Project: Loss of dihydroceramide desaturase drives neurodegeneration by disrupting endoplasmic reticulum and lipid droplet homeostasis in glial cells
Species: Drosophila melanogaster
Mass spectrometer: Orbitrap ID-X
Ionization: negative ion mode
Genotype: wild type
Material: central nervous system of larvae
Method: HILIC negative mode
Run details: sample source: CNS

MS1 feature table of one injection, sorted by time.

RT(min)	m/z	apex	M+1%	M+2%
12.39	96.009	4.2e3	-	-
12.39	133.041	4.2e3	-	-
12.39	162.031	3.4e3	-	-
12.39	100.040	3.4e3	-	-
12.39	176.961	2.9e3	-	-
12.39	132.057	2.7e3	-	-
12.39	105.046	2.7e3	-	-
12.39	123.056	2.6e3	-	-
12.39	290.861	2.5e3	-	-
12.39	122.036	2.2e3	-	-
12.39	146.036	2.1e3	-	-
12.39	158.082	2.1e3	-	-
12.39	396.826	1.9e3	-	-
12.39	141.030	1.8e3	-	-
12.39	170.036	1.8e3	-	-
12.43	98.025	2.3e4	4	-
12.43	93.019	5.3e3	-	-
12.43	98.967	3.1e3	-	-
12.43	162.067	1.8e3	-	-
12.46	142.051	5.1e3	-	-
12.46	124.040	4.1e3	-	-
12.46	154.026	2.3e3	-	-
12.49	166.054	1.1e4	-	-
12.49	114.936	6.7e3	-	-
12.49	137.036	3.9e3	-	-
12.49	117.019	3.7e3	-	-
12.49	94.030	2.8e3	-	-
12.49	116.934	2.8e3	-	-
12.49	162.982	2.7e3	-	-
12.49	115.051	2.6e3	-	-
12.49	93.035	2.5e3	-	-
12.49	194.869	2.5e3	-	-
12.49	432.841	2.0e3	-	-
12.49	327.840	2.0e3	-	-
12.49	151.051	1.8e3	-	-
12.52	74.025	2.2e4	-	-
12.52	255.229	7.5e3	9	-
12.52	83.024	6.1e3	-	-
12.52	141.030	2.9e3	-	-
12.52	127.015	2.4e3	-	-
12.52	122.036	2.2e3	-	-
12.52	110.036	2.0e3	-	-
12.52	364.878	1.9e3	-	-
12.52	161.047	1.7e3	-	-
12.56	159.031	4.8e3	-	-
12.56	130.041	4.7e3	14	-
12.56	129.056	3.2e3	-	-
12.56	438.849	3.1e3	-	-
12.56	123.056	2.9e3	-	-
12.56	112.004	2.9e3	-	-
12.56	103.015	2.8e3	-	-
12.56	142.041	2.5e3	-	-
12.56	139.051	2.5e3	-	-
12.56	138.935	1.9e3	-	-
12.56	157.087	1.8e3	-	-
12.56	164.046	1.7e3	-	-
12.59	108.020	3.0e3	-	-
12.59	107.050	2.5e3	-	-
12.59	98.967	2.2e3	-	-
12.59	157.949	2.1e3	-	-
12.59	67.030	1.8e3	-	-
12.62	116.928	1.1e4	-	-
12.62	136.052	3.5e3	-	-
12.62	99.926	2.4e3	-	-
12.65	91.030	2.0e4	-	-
12.65	127.051	3.2e3	-	-
12.65	94.990	2.3e3	-	-
12.65	135.056	2.0e3	-	-
12.65	614.814	1.9e3	-	-
12.65	146.036	1.7e3	-	-
12.68	68.014	1.5e4	-	-
12.68	94.993	7.1e3	-	-
12.68	130.051	3.9e3	-	-
12.68	144.020	2.8e3	-	-
12.68	132.057	2.7e3	-	-
12.68	144.057	2.7e3	-	-
12.68	88.988	2.3e3	-	-
12.68	133.052	1.9e3	-	-
12.68	148.061	1.8e3	-	-
12.72	114.056	6.4e3	-	-
12.72	124.040	4.4e3	-	-
12.72	137.035	3.3e3	-	-
12.72	164.072	3.0e3	-	-
12.72	122.967	2.8e3	-	-
12.72	592.832	2.4e3	-	-
12.72	113.024	2.0e3	-	-
12.72	125.024	1.9e3	-	-
12.72	158.047	1.8e3	-	-
12.72	108.045	1.8e3	-	-
12.75	113.036	1.9e4	-	-
12.75	93.000	7.9e3	-	-
12.75	118.051	5.8e3	-	-
12.75	129.019	3.1e3	-	-
12.75	98.967	2.9e3	-	-
12.75	438.838	2.0e3	-	-
12.78	86.025	3.0e3	-	-
12.78	94.030	2.8e3	-	-
12.78	85.029	2.7e3	-	-
12.78	191.020	2.0e3	-	-
12.78	153.030	1.9e3	-	-
12.81	78.959	5.1e3	-	-
12.81	96.960	3.8e3	-	-
12.81	93.035	2.7e3	-	-
12.81	88.988	2.6e3	-	-
12.85	74.025	2.2e4	-	-
12.85	125.900	5.7e3	-	-
12.85	96.009	3.7e3	-	-
12.85	122.025	2.5e3	-	-
12.85	147.030	2.1e3	-	-
12.85	146.025	1.9e3	-	-
12.88	68.014	1.4e4	-	-
12.88	157.052	1.1e4	-	-
12.88	132.020	6.2e3	-	-
12.88	142.051	5.6e3	-	-
12.88	159.031	4.8e3	-	-
12.88	136.051	4.1e3	-	-
12.88	100.040	3.4e3	-	-
12.88	592.831	3.0e3	-	-
12.88	158.036	2.6e3	-	-
12.88	170.036	2.3e3	-	-
12.88	153.030	2.0e3	-	-
12.88	99.045	2.0e3	-	-
12.88	169.098	1.8e3	-	-
12.91	134.047	1.1e4	-	-
12.91	255.229	7.8e3	-	-
12.91	416.867	5.8e3	-	-
12.91	138.031	5.4e3	-	-
12.91	130.051	4.2e3	-	-
12.91	120.057	3.9e3	-	-
12.91	137.035	3.7e3	-	-
12.91	141.030	3.6e3	-	-
12.91	112.004	3.5e3	-	-
12.91	116.959	3.4e3	-	-
12.91	129.056	3.3e3	-	-
12.91	176.961	3.2e3	-	-
12.91	160.949	3.0e3	-	-
12.91	162.982	2.8e3	-	-
12.91	175.960	2.8e3	-	-
12.91	98.967	2.7e3	-	-
12.91	154.026	2.5e3	-	-
12.91	188.939	2.4e3	-	-
12.91	196.867	2.2e3	-	-
12.91	394.872	2.1e3	-	-
12.91	162.960	2.1e3	-	-
12.91	138.935	1.9e3	-	-
12.91	167.036	1.9e3	-	-
12.91	146.036	1.8e3	-	-
12.94	91.030	2.2e4	-	-
12.94	107.025	4.6e3	-	-
12.94	111.056	3.8e3	-	-
12.94	115.040	3.0e3	-	-
12.94	112.040	2.8e3	-	-
12.94	110.025	2.8e3	-	-
12.94	194.906	2.7e3	-	-
12.94	212.913	2.3e3	-	-
12.94	135.020	2.1e3	-	-
12.94	157.087	2.1e3	-	-
12.94	117.046	2.0e3	-	-
12.97	102.020	4.7e3	-	-
12.97	76.970	3.6e3	-	-
12.97	86.025	3.1e3	-	-
12.97	194.869	3.0e3	-	-
12.97	127.897	2.4e3	-	-
12.97	93.035	2.3e3	-	-
12.97	155.036	1.8e3	-	-
13.01	141.021	1.1e4	-	-
13.01	114.936	6.2e3	-	-
13.01	130.041	4.4e3	-	-
13.01	124.040	4.4e3	-	-
13.01	115.051	2.4e3	-	-
13.01	156.057	2.1e3	-	-
13.04	89.024	1.9e4	-	-
13.04	102.056	4.3e3	-	-
13.04	148.052	3.5e3	-	-
13.04	127.051	3.2e3	-	-
13.04	129.056	3.0e3	-	-
13.04	105.046	2.9e3	-	-
13.04	98.967	2.9e3	-	-
13.04	144.057	2.8e3	-	-
13.04	155.046	2.8e3	-	-
13.04	131.035	2.5e3	-	-
13.04	108.045	2.5e3	-	-
13.04	158.950	2.1e3	-	-
13.04	187.097	2.0e3	-	-
13.07	255.229	8.2e3	-	-
13.07	159.031	5.0e3	-	-
13.07	117.019	4.9e3	-	-
13.07	107.934	4.6e3	-	-
13.07	74.994	4.5e3	-	-
13.07	106.041	4.3e3	-	-
13.07	133.041	3.9e3	-	-
13.07	171.103	3.3e3	-	-
13.07	164.072	3.2e3	-	-
13.07	136.040	3.2e3	-	-
13.07	86.025	3.1e3	-	-
13.07	212.835	2.7e3	-	-
13.07	214.833	2.6e3	-	-
13.07	317.860	1.8e3	-	-
13.07	125.024	1.8e3	-	-
13.10	94.993	8.6e3	-	-
13.10	194.906	3.5e3	-	-
13.10	283.259	3.1e3	-	-
13.10	88.988	3.0e3	-	-
13.10	526.884	3.0e3	-	-
13.10	113.024	2.3e3	-	-
13.10	143.108	2.2e3	-	-
13.10	150.989	2.1e3	-	-
13.10	203.834	2.0e3	-	-
13.10	94.001	1.7e3	-	-
13.14	74.025	2.4e4	-	-
13.14	78.959	5.2e3	-	-
13.14	96.009	4.1e3	-	-
13.14	570.849	4.1e3	-	-
13.14	181.052	3.2e3	-	-
13.14	108.020	3.1e3	-	-
13.17	125.036	3.8e3	-	-
13.17	158.036	3.7e3	-	-
13.17	150.056	2.2e3	-	-
13.17	122.967	1.8e3	-	-
13.20	68.014	1.6e4	-	-
13.20	94.030	3.1e3	-	-
13.20	154.026	2.6e3	-	-
13.20	138.935	2.1e3	-	-
13.20	125.024	1.8e3	-	-
13.23	117.046	1.8e3	-	-
13.26	112.004	3.8e3	-	-
13.26	118.041	3.6e3	-	-
13.26	154.942	3.3e3	-	-
13.26	127.051	3.1e3	-	-
13.26	164.071	3.1e3	-	-
13.26	191.020	3.1e3	-	-
13.26	157.949	2.2e3	-	-
13.26	158.950	2.0e3	-	-
13.26	122.036	1.9e3	-	-
13.30	116.959	2.3e3	-	-
13.30	122.025	1.9e3	-	-
13.30	157.087	1.8e3	-	-
13.30	101.061	1.8e3	-	-
13.33	116.928	2.2e4	-	-
13.33	93.019	6.0e3	-	-
13.33	173.494	4.5e3	-	-
13.33	116.927	3.9e3	-	-
13.33	139.051	3.1e3	-	-
13.33	94.030	3.0e3	-	-
13.33	110.036	2.1e3	-	-
13.33	94.001	1.9e3	-	-
13.33	115.076	1.8e3	-	-
13.36	96.009	4.5e3	-	-
13.36	108.020	3.1e3	-	-
13.36	81.046	2.3e3	-	-
13.36	142.041	2.3e3	-	-
13.36	73.029	1.9e3	-	-
13.39	132.020	5.1e3	-	-
13.39	157.123	4.6e3	-	-
13.39	133.041	4.4e3	-	-
13.39	130.051	4.0e3	-	-
13.39	166.957	3.9e3	-	-
13.39	87.045	3.4e3	-	-
13.39	176.961	3.4e3	-	-
13.39	136.040	3.3e3	-	-
13.39	129.019	2.8e3	-	-
13.39	115.040	2.6e3	-	-
13.39	115.051	2.3e3	-	-
13.39	156.057	1.9e3	-	-
13.43	130.087	2.1e4	8	-
13.43	157.052	1.1e4	-	-
13.43	255.229	7.7e3	12	-
13.43	95.980	5.0e3	-	-
13.43	103.015	3.2e3	-	-
13.43	141.030	3.1e3	-	-
13.43	107.050	2.6e3	-	-
13.43	122.036	2.5e3	-	-
13.43	175.960	2.5e3	-	-
13.43	151.051	2.4e3	-	-
13.43	196.867	2.0e3	-	-
13.43	167.036	1.8e3	-	-
13.43	171.031	1.7e3	-	-
13.46	113.036	1.9e4	-	-
13.46	110.025	3.2e3	-	-
13.46	85.029	3.1e3	-	-
13.46	122.025	2.4e3	-	-
13.46	155.046	2.3e3	-	-
13.46	150.056	2.2e3	-	-
13.46	135.056	1.9e3	-	-
13.46	143.036	1.9e3	-	-
13.49	98.025	2.4e4	-	-
13.49	94.993	1.1e4	-	-
13.49	111.056	3.9e3	-	-
13.49	136.051	3.8e3	-	-
13.49	93.035	2.5e3	-	-
13.49	132.057	2.5e3	-	-
13.49	187.097	1.9e3	-	-
13.49	122.967	1.9e3	-	-
13.49	168.020	1.7e3	-	-
13.52	137.035	3.4e3	-	-
13.52	136.040	3.1e3	-	-
13.52	135.945	2.9e3	-	-
13.52	142.041	2.6e3	-	-
13.52	129.030	1.8e3	-	-
13.55	93.008	3.3e3	-	-
13.55	98.967	3.0e3	-	-
13.55	103.015	2.5e3	-	-
13.59	166.957	4.0e3	-	-
13.59	144.057	3.3e3	-	-
13.59	196.867	2.2e3	-	-
13.62	74.025	2.3e4	-	-
13.62	132.020	4.9e3	-	-
13.62	173.494	4.8e3	-	-
13.62	88.004	4.3e3	-	-
13.62	112.040	3.4e3	-	-
13.62	127.015	2.5e3	-	-
13.62	127.897	1.9e3	-	-
13.62	122.967	1.8e3	-	-
13.65	91.030	2.1e4	-	-
13.65	91.029	4.5e3	-	-
13.65	176.961	3.7e3	-	-
13.65	283.259	3.4e3	-	-
13.65	181.052	3.2e3	-	-
13.65	127.051	3.1e3	-	-
13.65	108.020	3.1e3	-	-
13.65	171.103	3.0e3	-	-
13.65	115.040	2.9e3	-	-
13.65	148.051	2.9e3	-	-
13.65	105.046	2.8e3	-	-
13.65	216.922	2.0e3	-	-
13.65	153.030	1.9e3	-	-
13.65	129.030	1.8e3	-	-
13.68	82.030	1.5e4	5	-
13.68	157.052	1.1e4	-	-
13.68	138.031	5.1e3	-	-
13.68	94.030	3.3e3	-	-
13.68	175.960	3.3e3	-	-
13.68	135.945	2.9e3	-	-
13.68	154.026	2.7e3	-	-
13.72	94.993	1.3e4	-	-
13.72	134.047	1.0e4	-	-
13.72	142.051	5.1e3	-	-
13.72	110.025	3.3e3	-	-
13.72	162.982	3.2e3	-	-
13.72	150.056	2.4e3	-	-
13.72	151.051	1.9e3	-	-
13.72	73.029	1.8e3	-	-
13.72	67.030	1.8e3	-	-
13.75	115.051	2.2e3	-	-
13.75	122.036	2.0e3	-	-
13.75	160.025	1.9e3	-	-
13.78	173.495	4.1e3	-	-
13.78	154.942	2.7e3	-	-
13.78	88.988	2.4e3	-	-
13.78	132.057	2.2e3	-	-
13.78	143.071	2.1e3	-	-
13.82	93.000	8.6e3	-	-
13.82	139.051	2.9e3	-	-
13.82	166.957	2.8e3	-	-
13.82	116.934	2.8e3	-	-
13.82	125.024	2.0e3	-	-
13.85	74.025	2.3e4	-	-
13.85	94.993	1.6e4	-	-
13.85	86.025	3.2e3	-	-
13.85	101.036	2.0e3	-	-
13.88	68.014	1.6e4	-	-
13.88	96.960	6.2e3	-	-
13.88	93.019	5.3e3	-	-
13.88	74.994	5.0e3	-	-
13.88	120.056	3.0e3	-	-
13.88	129.019	2.8e3	-	-
13.88	122.025	2.3e3	-	-
13.88	118.009	1.7e3	-	-
13.88	147.030	1.7e3	-	-
13.91	130.087	1.9e4	-	-
13.91	117.019	4.3e3	-	-
13.91	100.040	4.2e3	-	-
13.91	118.041	4.0e3	-	-
13.91	85.029	3.9e3	-	-
13.91	94.013	3.3e3	-	-
13.91	108.020	3.0e3	-	-
13.91	141.030	2.8e3	-	-
13.91	103.015	2.8e3	-	-
13.91	105.046	2.6e3	-	-
13.91	187.097	2.3e3	-	-
13.91	162.031	2.0e3	-	-
13.91	72.993	1.7e3	-	-
13.95	112.004	4.2e3	-	-
13.95	157.123	3.9e3	-	-
13.95	154.026	2.2e3	-	-
13.98	86.025	3.6e3	-	-
13.98	115.040	3.4e3	-	-
13.98	111.056	3.4e3	-	-
13.98	136.040	3.3e3	-	-
13.98	108.045	1.9e3	-	-
13.98	144.066	1.8e3	-	-
14.01	548.868	6.3e3	-	-
14.01	125.900	4.2e3	-	-
14.01	125.035	3.8e3	-	-
14.01	176.961	3.7e3	-	-
14.01	127.051	3.1e3	-	-
14.01	216.922	2.5e3	-	-
14.01	144.056	2.3e3	-	-
14.01	150.056	2.2e3	-	-
14.01	116.959	1.9e3	-	-
